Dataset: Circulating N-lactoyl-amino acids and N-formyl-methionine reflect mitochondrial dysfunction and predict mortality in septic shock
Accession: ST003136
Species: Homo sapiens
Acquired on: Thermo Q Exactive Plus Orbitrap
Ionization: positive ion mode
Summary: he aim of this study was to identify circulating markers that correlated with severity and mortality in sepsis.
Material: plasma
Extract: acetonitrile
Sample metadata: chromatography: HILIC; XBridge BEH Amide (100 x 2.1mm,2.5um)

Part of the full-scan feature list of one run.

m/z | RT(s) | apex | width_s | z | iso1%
123.079 | 84 | 1.8e8 | 5 | - | -
124.087 | 84 | 1.5e8 | 4 | - | -
99.055 | 84 | 7.3e6 | 4 | - | -
88.076 | 85 | 9.3e6 | 5 | - | -
100.112 | 85 | 7.0e6 | 4 | - | -
118.123 | 85 | 4.3e6 | 4 | - | -
114.091 | 85 | 3.5e6 | 5 | - | -
72.081 | 85 | 2.5e6 | 6 | - | -
90.091 | 85 | 2.2e6 | 6 | - | -
163.133 | 87 | 2.5e7 | 5 | 1 | 8
383.209 | 87 | 1.5e7 | 5 | 1 | 19
305.159 | 87 | 5.4e6 | 5 | 1 | 13
180.159 | 87 | 3.4e6 | 3 | - | -
307.111 | 87 | 1.8e6 | 3 | - | -
297.124 | 87 | 1.7e6 | 3 | - | -
167.086 | 88 | 3.8e8 | 5 | 1 | 14
338.151 | 88 | 1.6e8 | 5 | 1 | 17
319.147 | 88 | 4.7e7 | 5 | 1 | 17
232.027 | 88 | 2.0e7 | 5 | 1 | 9
274.089 | 88 | 5.4e6 | 5 | - | -
332.142 | 88 | 5.4e6 | 6 | 1 | 20
611.233 | 88 | 4.4e6 | 3 | 1 | 38
296.071 | 88 | 4.2e6 | 5 | - | -
308.095 | 88 | 3.9e6 | 5 | 1 | 17
249.054 | 88 | 3.8e6 | 5 | - | -
198.128 | 88 | 2.9e6 | 3 | 1 | 18
165.070 | 88 | 2.5e6 | 3 | - | -
396.204 | 88 | 2.4e6 | 6 | 1 | 16
152.062 | 88 | 1.9e6 | 3 | 1 | 17
834.600 | 89 | 1.6e7 | 6 | 1 | 53
794.605 | 89 | 1.4e7 | 6 | 1 | 45
766.574 | 89 | 4.5e6 | 6 | 1 | 46
792.589 | 89 | 3.6e6 | 6 | 1 | 53
832.584 | 89 | 3.5e6 | 5 | 1 | 66
818.605 | 89 | 2.9e6 | 5 | 1 | 56
820.620 | 89 | 2.5e6 | 6 | 1 | 49
262.038 | 89 | 1.8e6 | 7 | 1 | 10
782.569 | 90 | 1.4e8 | 6 | 1 | 48
810.600 | 90 | 5.6e7 | 7 | 1 | 50
806.569 | 90 | 5.3e7 | 6 | 1 | 51
808.583 | 90 | 3.7e7 | 7 | 1 | 49
780.553 | 90 | 1.2e7 | 6 | 1 | 46
768.589 | 90 | 6.4e6 | 6 | 1 | 45
87.062 | 90 | 3.5e6 | 6 | - | -
822.635 | 90 | 1.7e6 | 7 | 1 | 44
87.398 | 90 | 1.7e6 | 5 | - | -
172.072 | 91 | 8.2e7 | 3 | 1 | 8
784.584 | 91 | 7.3e7 | 7 | 1 | 44
87.174 | 91 | 3.3e6 | 7 | - | -
786.600 | 92 | 6.2e7 | 9 | 1 | 46
756.554 | 92 | 1.8e7 | 6 | 1 | 50
128.045 | 92 | 3.6e6 | 6 | - | -
84.282 | 92 | 3.0e6 | 5 | - | -
772.584 | 92 | 2.7e6 | 7 | 1 | 46
152.071 | 92 | 2.7e6 | 10 | - | -
184.073 | 92 | 2.3e6 | 10 | 1 | 7
764.522 | 92 | 2.1e6 | 7 | 1 | 46
758.570 | 94 | 2.7e8 | 7 | 1 | 47
760.585 | 94 | 1.8e8 | 8 | 1 | 41
732.554 | 94 | 2.2e7 | 6 | 1 | 44
84.284 | 94 | 1.5e7 | 6 | - | -
84.508 | 94 | 9.8e6 | 7 | - | -
730.538 | 94 | 3.7e6 | 6 | 1 | 38
768.553 | 94 | 2.5e6 | 8 | 1 | 49
740.523 | 94 | 1.9e6 | 7 | 1 | 45
744.590 | 94 | 1.8e6 | 8 | 1 | 47
268.109 | 95 | 7.3e6 | 14 | 1 | 14
744.553 | 95 | 3.2e6 | 7 | 1 | 50
313.167 | 95 | 3.0e6 | 7 | 1 | 14
285.136 | 95 | 2.7e6 | 14 | 1 | 15
716.522 | 95 | 2.4e6 | 6 | 1 | 45
746.568 | 95 | 2.2e6 | 8 | 1 | 45
746.605 | 95 | 2.2e6 | 8 | 1 | 55
312.135 | 96 | 2.7e7 | 15 | 1 | 14
357.193 | 96 | 4.0e6 | 6 | 1 | 13
370.188 | 96 | 1.9e6 | 6 | - | -
188.067 | 97 | 2.5e7 | 5 | 1 | 6
703.575 | 97 | 2.0e7 | 6 | 1 | 44
403.361 | 97 | 1.7e7 | 5 | 1 | 24
701.559 | 97 | 1.2e7 | 5 | 1 | 41
114.091 | 97 | 1.0e7 | 6 | 1 | 6
729.590 | 97 | 3.7e6 | 5 | 1 | 43
811.667 | 97 | 3.5e6 | 6 | 1 | 48
424.342 | 97 | 3.4e6 | 3 | 1 | 27
199.108 | 97 | 2.9e6 | 3 | - | -
675.271 | 97 | 2.8e6 | 5 | - | -
400.342 | 97 | 2.8e6 | 3 | - | -
675.543 | 97 | 2.4e6 | 3 | 1 | 41
427.361 | 97 | 1.9e6 | 3 | - | -
381.367 | 98 | 1.7e7 | 6 | 1 | 20
126.091 | 101 | 9.6e8 | 13 | 1 | 0
171.113 | 101 | 3.2e8 | 13 | 1 | 9
154.086 | 101 | 2.9e8 | 13 | 1 | 9
127.095 | 101 | 7.3e7 | 13 | 1 | 3
98.096 | 101 | 1.2e7 | 13 | 1 | 8
209.069 | 101 | 3.0e6 | 13 | - | -
172.110 | 101 | 2.6e6 | 12 | - | -
370.295 | 101 | 1.8e6 | 5 | 1 | 25
167.086 | 102 | 1.1e8 | 5 | - | -
524.371 | 102 | 1.1e7 | 5 | 1 | 30
522.355 | 102 | 9.3e6 | 6 | 1 | 30
544.339 | 102 | 2.5e6 | 5 | 1 | 32
368.279 | 102 | 2.1e6 | 5 | 1 | 20
520.340 | 103 | 4.0e6 | 6 | 1 | 28
496.340 | 104 | 3.8e7 | 5 | 1 | 25
216.171 | 104 | 2.5e6 | 14 | 1 | 12
342.264 | 104 | 2.4e6 | 6 | 1 | 21
529.400 | 105 | 2.5e6 | 9 | 1 | 41
193.095 | 108 | 2.4e7 | 13 | 1 | 8
126.087 | 108 | 4.2e6 | 6 | - | -
124.076 | 108 | 2.3e6 | 14 | - | -
403.361 | 109 | 3.0e6 | 6 | 1 | 25
169.097 | 109 | 2.3e6 | 22 | - | -
100.076 | 110 | 5.5e8 | 5 | 1 | 0
101.079 | 110 | 3.1e7 | 9 | 1 | 3
199.144 | 110 | 1.2e7 | 7 | 1 | 12
333.126 | 110 | 2.0e6 | 17 | 1 | 23
381.367 | 111 | 5.8e6 | 8 | 1 | 21
100.076 | 113 | 3.3e8 | 6 | - | -
245.070 | 115 | 4.8e7 | 14 | 1 | 8
100.076 | 116 | 4.1e8 | 8 | - | -
123.055 | 117 | 4.9e6 | 12 | 1 | 8
207.059 | 117 | 3.0e6 | 13 | 1 | 12
175.087 | 118 | 2.5e6 | 13 | 1 | 13
118.086 | 118 | 1.7e6 | 21 | - | -
297.055 | 119 | 4.8e6 | 14 | 1 | 15
243.182 | 120 | 2.2e6 | 12 | 1 | 12
100.076 | 122 | 4.9e7 | 6 | - | -
168.089 | 122 | 8.6e6 | 5 | - | -
185.129 | 123 | 7.3e7 | 13 | 1 | 10
320.131 | 123 | 3.9e6 | 12 | 1 | 16
212.118 | 123 | 2.4e6 | 17 | 1 | 15
125.107 | 123 | 1.8e6 | 9 | 1 | 7
243.055 | 124 | 6.3e6 | 28 | 1 | 8
372.202 | 127 | 1.3e7 | 21 | 1 | 18
187.108 | 129 | 8.4e7 | 13 | 1 | 9
170.081 | 129 | 5.1e7 | 13 | 1 | 9
114.091 | 129 | 2.8e7 | 13 | 1 | 7
209.090 | 129 | 1.4e7 | 14 | 1 | 9
232.166 | 129 | 3.1e6 | 14 | 1 | 11
159.076 | 129 | 2.0e6 | 16 | 1 | 8
142.086 | 130 | 9.1e7 | 13 | 1 | 0
143.090 | 130 | 7.0e6 | 13 | 1 | 3
124.076 | 130 | 2.5e6 | 9 | 1 | 8
116.071 | 131 | 4.2e6 | 12 | - | -
428.069 | 134 | 3.0e6 | 22 | 1 | 17
524.371 | 134 | 2.8e6 | 27 | 1 | 29
124.076 | 134 | 2.5e6 | 8 | - | -
183.081 | 134 | 1.9e6 | 20 | 1 | 13
496.340 | 136 | 1.5e7 | 25 | 1 | 27
377.157 | 136 | 3.2e6 | 19 | 1 | 20
177.127 | 136 | 3.1e6 | 22 | 1 | 12
522.355 | 136 | 3.0e6 | 26 | 1 | 31
484.083 | 136 | 2.3e6 | 28 | 1 | 25
520.340 | 136 | 1.8e6 | 24 | 1 | 30
153.066 | 137 | 1.3e8 | 11 | 1 | 8
136.039 | 139 | 1.4e7 | 9 | 1 | 7
154.050 | 139 | 5.2e6 | 11 | 1 | 8
316.248 | 139 | 3.9e6 | 29 | 1 | 18
169.097 | 139 | 3.5e6 | 18 | 1 | 9
177.066 | 139 | 2.4e6 | 8 | 1 | 9
183.113 | 140 | 8.5e6 | 12 | 1 | 10
393.152 | 140 | 3.1e6 | 17 | 1 | 20
160.097 | 140 | 3.1e6 | 12 | 1 | 7
388.197 | 140 | 3.0e6 | 26 | 1 | 21
328.248 | 140 | 1.9e6 | 28 | 1 | 19
175.048 | 141 | 2.0e6 | 7 | 1 | 8
86.060 | 145 | 2.1e6 | 4 | 1 | 9
145.097 | 146 | 2.5e6 | 4 | 1 | 7
270.125 | 147 | 2.1e6 | 7 | 1 | 13
314.233 | 152 | 1.0e7 | 26 | 1 | 19
167.079 | 152 | 5.3e6 | 10 | 1 | 7
312.217 | 155 | 2.0e6 | 19 | 1 | 18
116.071 | 156 | 1.9e7 | 5 | - | -
121.072 | 156 | 1.3e7 | 10 | 1 | 2
172.040 | 156 | 4.7e6 | 6 | 1 | 6
86.060 | 156 | 3.6e6 | 10 | - | -
150.058 | 158 | 2.6e6 | 12 | - | -
116.071 | 161 | 3.7e7 | 10 | 1 | 0
167.093 | 161 | 2.3e6 | 11 | 1 | 7
117.074 | 161 | 2.0e6 | 12 | 1 | 2
128.082 | 167 | 2.9e6 | 7 | 1 | 5
291.236 | 169 | 1.4e7 | 22 | 1 | 16
310.201 | 169 | 7.2e6 | 26 | 1 | 18
288.217 | 169 | 5.2e6 | 22 | 1 | 16
183.074 | 173 | 2.0e6 | 11 | 1 | 6
154.061 | 175 | 1.9e6 | 5 | - | -
326.115 | 179 | 3.2e6 | 16 | 1 | 14
305.086 | 179 | 2.9e6 | 12 | 1 | 12
348.097 | 179 | 2.8e6 | 12 | 1 | 15
154.061 | 179 | 2.6e6 | 7 | 1 | 7
286.104 | 179 | 2.0e6 | 11 | 1 | 13
308.085 | 179 | 2.0e6 | 11 | 1 | 12
151.062 | 180 | 5.9e6 | 11 | 1 | 6
283.104 | 180 | 2.8e6 | 11 | 1 | 11
159.028 | 187 | 5.8e6 | 7 | 1 | 5
392.123 | 188 | 2.9e6 | 7 | 1 | 18
137.046 | 189 | 4.2e7 | 6 | 1 | 6
286.201 | 190 | 2.5e7 | 11 | 1 | 15
257.113 | 190 | 2.0e6 | 8 | 1 | 12
